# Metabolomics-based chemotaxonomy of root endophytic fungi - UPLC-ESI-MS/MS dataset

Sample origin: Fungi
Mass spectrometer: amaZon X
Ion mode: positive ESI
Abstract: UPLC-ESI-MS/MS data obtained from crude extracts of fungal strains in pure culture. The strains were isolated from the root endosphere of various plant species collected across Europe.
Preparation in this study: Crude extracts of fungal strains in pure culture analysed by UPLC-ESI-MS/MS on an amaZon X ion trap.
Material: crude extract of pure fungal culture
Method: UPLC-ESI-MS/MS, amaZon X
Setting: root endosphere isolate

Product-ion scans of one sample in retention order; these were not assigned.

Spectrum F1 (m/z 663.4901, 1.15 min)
<mz>607.297 551.267 608.276 552.296 495.251 645.102 607.595 607.906 646.963 553.112</mz>
<intensity>100 76 43 25 14 7 7 6 6 6</intensity>

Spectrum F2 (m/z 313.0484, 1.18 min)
<mz>295.146 281.111 172.097 149.136 296.040 109.088 270.991 185.099 276.960 167.144</mz>
<intensity>100 85 84 70 69 54 41 36 32 31</intensity>

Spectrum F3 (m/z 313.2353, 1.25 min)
<mz>295.000 257.296 296.334 281.210 238.991 139.017 253.064 272.115 276.967 295.981</mz>
<intensity>100 92 74 64 54 53 46 46 39 39</intensity>

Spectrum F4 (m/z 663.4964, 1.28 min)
<mz>607.291 551.248 608.305 552.266 495.175 598.934 644.675 496.343 616.797 575.633</mz>
<intensity>100 68 27 18 9 8 6 6 6 5</intensity>

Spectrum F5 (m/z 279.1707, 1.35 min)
<mz>180.046 236.995 263.269 149.007 251.805 219.974 172.959 173.991 233.929 218.997</mz>
<intensity>100 85 66 57 57 52 48 33 33 32</intensity>

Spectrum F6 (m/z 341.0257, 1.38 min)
<mz>321.040 195.085 324.023 276.959 219.115 323.052 141.051 285.206 322.080 279.834</mz>
<intensity>100 52 50 46 44 42 37 37 31 29</intensity>

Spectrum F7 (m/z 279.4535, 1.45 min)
<mz>180.056 200.993 181.928 245.302 148.906 219.068 223.178 263.076 189.088 248.991</mz>
<intensity>100 51 45 45 43 32 31 31 24 22</intensity>

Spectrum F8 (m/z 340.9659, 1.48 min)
<mz>321.119 322.095 323.045 312.044 295.077 247.189 116.990 279.085 265.205 270.991</mz>
<intensity>100 100 38 35 23 22 19 18 18 15</intensity>

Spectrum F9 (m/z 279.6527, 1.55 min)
<mz>218.985 220.083 263.241 207.166 261.032 262.804 232.112 210.991 245.116 167.075</mz>
<intensity>100 72 56 53 44 38 34 29 27 26</intensity>

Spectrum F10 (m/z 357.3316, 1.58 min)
<mz>321.108 339.151 213.154 157.080 340.102 322.152 338.272 341.175 312.042 292.901</mz>
<intensity>100 92 39 28 27 27 21 20 20 17</intensity>

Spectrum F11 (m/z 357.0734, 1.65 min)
<mz>321.110 339.067 213.045 157.126 322.011 273.959 327.063 286.019 339.350 312.047</mz>
<intensity>100 51 28 25 23 22 19 18 17 17</intensity>

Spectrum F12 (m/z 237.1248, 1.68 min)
<mz>118.056 195.039 219.055 220.018 177.984 193.043 218.103 207.084 177.068 150.124</mz>
<intensity>100 22 17 16 8 6 6 6 5 5</intensity>

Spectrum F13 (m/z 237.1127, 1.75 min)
<mz>118.059 195.023 109.053 191.039 149.976 218.956 217.078 119.107 177.970 175.116</mz>
<intensity>100 12 9 8 7 7 7 7 6 6</intensity>

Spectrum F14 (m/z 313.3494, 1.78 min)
<mz>295.074 123.064 296.785 169.020 179.084 297.056 272.959 263.116 221.178 294.040</mz>
<intensity>100 81 44 40 39 34 29 26 25 23</intensity>

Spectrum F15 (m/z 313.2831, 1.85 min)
<mz>295.076 257.257 169.136 254.070 239.287 217.210 258.243 151.183 270.959 264.115</mz>
<intensity>100 84 67 52 50 45 45 44 44 43</intensity>

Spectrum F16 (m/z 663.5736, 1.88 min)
<mz>607.298 551.250 608.326 552.214 495.158 496.213 608.695 642.404 602.210 601.023</mz>
<intensity>100 52 31 30 15 10 9 8 8 7</intensity>

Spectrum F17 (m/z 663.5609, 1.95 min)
<mz>607.320 551.231 608.306 552.215 527.804 600.750 645.051 626.147 625.241 608.622</mz>
<intensity>100 73 46 20 12 9 9 8 8 8</intensity>

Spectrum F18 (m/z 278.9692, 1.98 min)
<mz>180.065 261.057 219.102 195.053 251.053 149.056 114.037 182.084 243.161 205.031</mz>
<intensity>100 86 82 62 57 47 43 34 30 30</intensity>

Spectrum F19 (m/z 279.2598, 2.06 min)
<mz>149.070 179.152 245.203 180.075 263.321 200.945 169.084 209.147 233.928 219.051</mz>
<intensity>100 53 51 45 39 33 32 26 26 26</intensity>

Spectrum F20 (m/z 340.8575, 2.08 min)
<mz>321.187 323.142 236.003 322.154 312.159 233.116 294.022 317.779 324.273 194.076</mz>
<intensity>100 94 80 69 58 55 45 45 41 40</intensity>

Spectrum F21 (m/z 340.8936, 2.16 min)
<mz>321.116 299.975 322.165 163.126 287.050 169.147 267.897 221.022 122.928 297.040</mz>
<intensity>100 59 43 42 30 30 27 27 27 25</intensity>

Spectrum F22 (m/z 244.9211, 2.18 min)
<mz>165.088 200.972 120.085 138.084 197.210 186.022 228.032 121.115 159.084 213.897</mz>
<intensity>100 32 27 25 25 23 22 18 18 17</intensity>

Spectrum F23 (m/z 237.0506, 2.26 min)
<mz>118.102 195.106 108.034 218.950 177.036 149.958 205.148 119.089 178.045 148.897</mz>
<intensity>100 12 10 10 8 7 7 6 6 5</intensity>

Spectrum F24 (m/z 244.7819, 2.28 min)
<mz>217.135 120.044 225.933 207.084 187.027 133.046 186.240 199.118 188.834 151.084</mz>
<intensity>100 85 76 70 60 55 33 32 31 31</intensity>

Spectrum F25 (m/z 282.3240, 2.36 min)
<mz>265.268 247.140 222.058 191.170 151.057 227.147 264.197 263.813 165.084 163.186</mz>
<intensity>100 42 19 15 14 14 13 12 12 11</intensity>

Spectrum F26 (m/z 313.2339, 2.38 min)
<mz>213.024 295.084 170.085 277.241 293.983 206.084 296.899 223.178 239.004 279.147</mz>
<intensity>100 80 49 49 44 42 40 38 36 32</intensity>

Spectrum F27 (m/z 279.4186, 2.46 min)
<mz>218.947 243.032 262.065 204.902 270.709 260.276 223.978 259.928 232.209 220.054</mz>
<intensity>100 71 48 43 39 38 36 35 34 34</intensity>

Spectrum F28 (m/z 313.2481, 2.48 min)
<mz>295.037 239.008 296.044 236.147 272.929 257.129 294.095 309.991 251.048 177.022</mz>
<intensity>100 37 30 21 20 19 19 18 15 15</intensity>

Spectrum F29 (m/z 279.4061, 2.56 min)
<mz>219.990 151.062 260.030 148.897 225.060 204.985 219.069 153.022 245.076 226.209</mz>
<intensity>100 85 82 65 59 58 55 54 54 51</intensity>

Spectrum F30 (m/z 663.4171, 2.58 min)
<mz>607.296 551.293 608.311 552.200 618.819 548.056 607.496 645.710 495.251 643.894</mz>
<intensity>100 100 68 42 17 15 14 14 14 13</intensity>
